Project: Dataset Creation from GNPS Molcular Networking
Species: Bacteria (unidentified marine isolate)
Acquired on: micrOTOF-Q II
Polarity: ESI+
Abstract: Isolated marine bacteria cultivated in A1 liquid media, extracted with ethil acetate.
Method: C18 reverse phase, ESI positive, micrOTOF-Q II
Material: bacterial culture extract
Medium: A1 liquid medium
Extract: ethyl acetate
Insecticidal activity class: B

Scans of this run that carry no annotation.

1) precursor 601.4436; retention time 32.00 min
133.091 50;
271.142 93;
283.174 57;
297.278 58;
298.281 68;
309.183 67;
313.307 100;
353.227 56;
357.337 88;
363.190 52;
397.238 61;
415.254 62;
547.341 52;
583.439 56

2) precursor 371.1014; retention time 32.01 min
260.285 16;
275.271 18;
285.012 43;
299.057 15;
299.213 16;
333.360 18;
353.382 17;
354.277 15;
355.072 60;
356.084 17;
368.427 97;
369.154 18;
369.285 45;
369.424 100

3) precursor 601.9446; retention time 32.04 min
133.087 73;
271.142 37;
283.265 39;
289.151 42;
297.274 54;
298.290 51;
313.317 79;
331.169 40;
353.216 56;
357.332 100;
397.239 41;
415.265 56;
583.443 48;
599.615 69

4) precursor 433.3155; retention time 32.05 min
105.065 2;
133.085 4;
291.196 4;
295.217 3;
297.195 20;
309.194 11;
309.283 3;
310.209 2;
365.259 16;
366.273 3;
377.256 7;
378.246 4;
415.247 4;
433.319 100

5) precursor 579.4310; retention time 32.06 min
116.047 39;
117.094 57;
133.086 50;
283.277 69;
297.262 51;
313.318 75;
357.337 100;
397.232 43;
441.270 57;
545.463 39;
547.326 49;
565.454 55;
577.356 59;
577.511 61

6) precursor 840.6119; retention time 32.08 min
109.100 3;
283.263 100;
284.267 40;
285.271 3;
286.268 2;
297.273 2;
311.333 2;
369.369 5;
542.402 2;
568.350 3;
586.451 2;
824.579 2;
840.603 49

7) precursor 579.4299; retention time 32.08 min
133.090 39;
283.177 24;
313.313 100;
353.223 26;
357.328 31;
358.331 34;
371.222 24;
397.239 31;
441.284 27;
450.263 19;
459.273 20;
463.403 27;
569.325 21;
577.469 29

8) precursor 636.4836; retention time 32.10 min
117.089 32;
283.261 31;
291.222 22;
297.279 100;
311.296 51;
349.245 18;
389.247 8;
407.299 16;
423.420 11;
425.296 9;
465.341 13;
523.383 13;
623.494 17;
634.622 9

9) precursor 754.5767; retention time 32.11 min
283.262 100;
284.266 20;
297.271 9;
341.346 4;
342.340 5;
369.371 9;
411.340 10;
415.334 5;
427.410 6;
609.458 7;
737.541 10;
738.535 8;
752.542 20;
754.569 85

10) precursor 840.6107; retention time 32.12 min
109.102 2;
125.094 3;
260.160 2;
283.263 100;
284.265 54;
285.270 7;
303.182 3;
840.605 49

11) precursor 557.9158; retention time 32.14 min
117.085 29;
133.083 51;
265.169 41;
313.306 100;
314.312 31;
357.332 50;
371.224 57;
397.232 30;
415.248 35;
425.325 44;
441.261 37;
503.304 55;
539.398 53;
555.445 29

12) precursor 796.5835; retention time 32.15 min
125.094 2;
259.159 2;
283.262 100;
284.267 35;
285.268 4;
297.274 3;
303.183 2;
415.342 3;
523.309 4;
541.407 2;
796.577 97
